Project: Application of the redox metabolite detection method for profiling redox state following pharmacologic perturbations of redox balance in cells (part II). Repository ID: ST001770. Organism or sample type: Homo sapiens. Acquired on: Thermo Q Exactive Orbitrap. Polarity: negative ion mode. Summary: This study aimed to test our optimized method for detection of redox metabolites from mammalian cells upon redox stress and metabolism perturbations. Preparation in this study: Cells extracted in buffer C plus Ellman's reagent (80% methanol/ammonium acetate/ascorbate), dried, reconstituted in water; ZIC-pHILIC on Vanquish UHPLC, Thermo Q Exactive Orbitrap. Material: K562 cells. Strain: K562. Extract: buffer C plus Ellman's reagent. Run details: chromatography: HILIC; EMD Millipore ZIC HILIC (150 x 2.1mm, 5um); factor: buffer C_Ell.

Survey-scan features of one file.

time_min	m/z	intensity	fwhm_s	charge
9.01	117.019	1.6e6	21	-
9.01	353.054	1.2e6	13	1
9.03	348.107	2.4e6	9	1
9.03	346.057	2.2e6	11	1
9.04	272.089	3.4e6	18	1
9.04	121.030	3.0e6	6	-
9.04	181.029	2.5e6	15	1
9.08	331.072	4.9e7	16	1
9.08	191.020	1.5e7	56	1
9.08	325.126	3.8e6	7	1
9.08	383.048	1.3e6	11	1
9.08	94.981	1.3e6	64	-
9.10	307.034	1.7e7	10	1
9.10	662.104	8.6e6	12	1
9.10	540.054	5.1e6	11	1
9.11	165.020	9.6e6	34	-
9.11	108.013	1.2e6	13	-
9.15	145.062	9.4e7	13	1
9.15	127.051	6.7e6	13	1
9.15	483.066	2.0e6	10	1
9.15	189.004	1.7e6	28	-
9.17	371.084	1.5e6	9	1
9.19	367.053	8.3e6	13	1
9.19	432.049	1.2e6	9	1
9.22	838.141	1.4e6	11	-
9.26	124.007	1.0e8	13	1
9.26	87.009	1.1e7	9	-
9.26	456.087	4.0e6	27	-
9.26	365.037	1.6e6	14	1
9.29	300.040	4.3e7	12	1
9.29	175.016	1.7e7	15	-
9.29	131.046	1.1e7	11	-
9.29	174.017	7.2e6	26	-
9.29	175.014	4.8e6	17	-
9.29	249.022	4.7e6	12	-
9.29	175.011	3.4e6	19	-
9.29	499.052	1.9e6	7	1
9.29	358.047	1.9e6	22	-
9.29	322.022	1.7e6	20	1
9.29	113.036	1.6e6	13	-
9.33	175.086	2.5e6	21	-
9.36	175.025	3.1e9	19	1
9.36	351.058	1.1e8	16	1
9.36	87.009	1.3e7	11	-
9.36	359.043	7.7e6	21	1
9.36	127.004	4.6e6	19	-
9.36	71.014	4.2e6	17	-
9.36	271.004	1.6e6	20	-
9.36	375.003	1.5e6	15	-
9.40	115.004	8.1e7	19	1
9.40	175.019	2.0e7	11	-
9.40	175.032	1.6e7	19	-
9.40	175.051	2.9e6	15	-
9.40	174.964	2.7e6	13	-
9.44	175.034	1.5e7	9	-
9.44	175.037	4.0e6	17	-
9.44	178.032	2.7e6	19	-
9.44	175.043	2.1e6	9	-
9.47	175.033	1.1e7	9	-
9.47	254.991	2.8e6	9	1
9.51	373.040	6.0e6	20	-
9.51	135.030	4.0e6	21	-
9.54	406.009	4.5e6	8	1
9.54	229.977	1.9e6	9	1
9.54	182.009	1.4e6	11	-
9.58	534.123	3.3e6	7	1
9.58	385.063	2.4e6	16	-
9.61	165.020	9.8e6	39	1
9.61	134.047	1.3e6	13	-
9.65	214.049	4.5e6	13	1
9.69	96.970	3.3e7	15	-
9.69	182.059	3.1e7	15	1
9.69	244.059	2.8e7	13	1
9.69	280.036	4.4e6	10	1
9.69	78.959	4.0e6	9	-
9.69	168.043	2.4e6	15	-
9.69	152.012	2.0e6	13	-
9.69	427.126	1.6e6	7	1
9.69	548.191	1.4e6	6	1
9.69	358.092	1.3e6	13	1
9.69	154.028	1.2e6	15	-
9.70	329.113	6.2e6	9	1
9.72	146.046	1.5e8	13	1
9.72	128.035	2.0e7	13	1
9.72	102.056	8.5e6	11	1
9.72	115.004	7.2e6	15	-
9.72	130.051	6.3e6	13	1
9.76	174.041	1.4e8	13	1
9.76	350.074	4.4e6	13	1
9.76	114.020	1.6e6	13	-
9.85	686.125	2.9e6	12	1
9.90	503.055	1.0e8	13	1
9.90	304.061	4.4e7	13	1
9.90	153.997	3.8e7	15	1
9.90	132.030	2.7e7	11	1
9.90	251.024	1.9e6	13	2
9.94	171.007	6.5e6	11	1
9.94	347.039	2.1e6	10	1
10.01	426.023	4.6e6	15	1
10.01	385.063	1.7e6	26	-
10.04	337.056	2.1e7	11	1
10.04	78.959	3.2e6	6	-
10.10	548.091	1.3e6	9	1
10.11	210.029	2.4e7	13	1
10.11	78.959	6.5e6	6	-
10.11	96.970	5.5e6	15	-
10.11	421.065	4.7e6	7	1
10.11	192.018	2.3e6	13	-
10.11	323.029	1.5e6	12	1
10.15	277.944	1.6e7	14	1
10.17	606.076	2.7e7	13	1
10.17	302.534	3.0e6	13	2
10.19	117.019	9.5e6	13	1
10.19	129.019	4.9e6	9	-
10.19	273.038	1.6e6	16	-
10.19	94.981	1.3e6	9	-
10.22	168.991	2.4e6	11	-
10.24	361.018	3.4e6	11	1
10.26	121.030	1.8e6	26	-
10.37	94.981	1.6e6	7	-
10.40	191.020	1.6e7	47	1
10.44	147.030	1.1e7	28	1
10.44	129.019	8.1e6	22	-
10.44	145.014	5.7e6	13	1
10.44	209.031	3.5e6	39	1
10.44	101.024	3.0e6	15	1
10.44	87.009	3.0e6	24	1
10.44	401.058	1.5e6	17	-
10.44	383.048	1.4e6	16	-
10.47	163.025	1.9e6	13	1
10.47	75.009	1.3e6	13	-
10.51	96.970	4.9e6	7	-
10.55	229.012	3.5e6	13	1
10.55	78.959	3.4e6	7	-
10.55	277.944	2.7e6	9	1
10.57	326.989	1.5e6	9	1
10.58	288.997	1.3e6	10	1
10.62	292.924	9.1e6	17	-
10.62	245.972	7.0e6	12	1
10.62	414.847	4.1e6	12	1
10.62	512.823	3.1e6	13	1
10.62	314.906	2.8e6	18	-
10.62	412.883	2.1e6	18	1
10.66	194.947	5.3e7	22	-
10.66	176.936	3.5e7	22	-
10.66	78.959	9.5e6	15	-
10.66	158.926	2.0e6	13	-
10.73	221.060	3.5e6	13	1
10.73	333.060	2.4e6	13	1
10.73	216.929	1.2e6	22	-
10.76	133.014	8.4e7	13	1
10.76	96.970	6.0e7	15	-
10.76	115.004	8.6e6	11	1
10.76	128.035	2.5e6	17	-
10.76	275.022	1.8e6	6	1
10.80	105.019	2.7e6	15	1
10.80	168.991	2.3e6	13	-
10.80	266.968	1.2e6	12	1
10.82	357.000	2.3e6	18	-
10.84	179.056	7.3e7	13	1
10.84	135.030	1.1e7	13	-
10.84	259.023	5.0e6	19	-
10.84	161.046	4.1e6	13	1
10.84	277.033	3.5e6	10	1
10.91	289.033	2.7e6	11	1
10.94	505.989	4.5e7	14	1
10.94	426.023	4.5e6	15	1
10.94	527.958	3.7e6	15	1
10.94	263.475	2.8e6	15	2
10.96	383.027	2.2e6	13	1
10.98	285.050	1.6e7	13	1
11.02	136.033	1.9e6	11	1
11.09	135.030	4.6e7	22	-
11.09	565.049	2.6e7	15	1
11.09	207.015	1.2e7	20	1
11.09	402.996	3.6e6	17	1
11.09	128.035	1.8e6	13	-
11.09	282.020	1.5e6	13	1
11.12	423.023	8.9e6	12	1
11.12	422.027	2.3e6	11	-
11.20	128.035	1.5e6	9	-
11.27	96.970	8.4e6	22	-
11.30	259.023	6.3e6	12	1
11.30	401.062	1.3e6	11	1
11.32	303.084	4.6e6	11	1
11.32	425.081	3.6e6	13	1
11.32	285.073	1.2e6	12	1
11.40	393.009	3.8e6	15	1
11.41	184.986	8.5e6	22	1
11.41	261.949	1.9e6	19	1
11.41	370.980	1.5e6	11	1
11.49	128.035	1.9e6	31	-
11.56	118.999	1.2e6	15	1
11.78	166.975	5.2e6	13	1
11.78	78.959	1.6e6	20	-
11.78	334.958	1.2e6	11	1
11.81	305.069	1.3e6	12	2
11.83	611.148	4.8e6	12	1
11.85	165.041	3.3e6	31	-
11.85	209.031	2.6e6	31	1
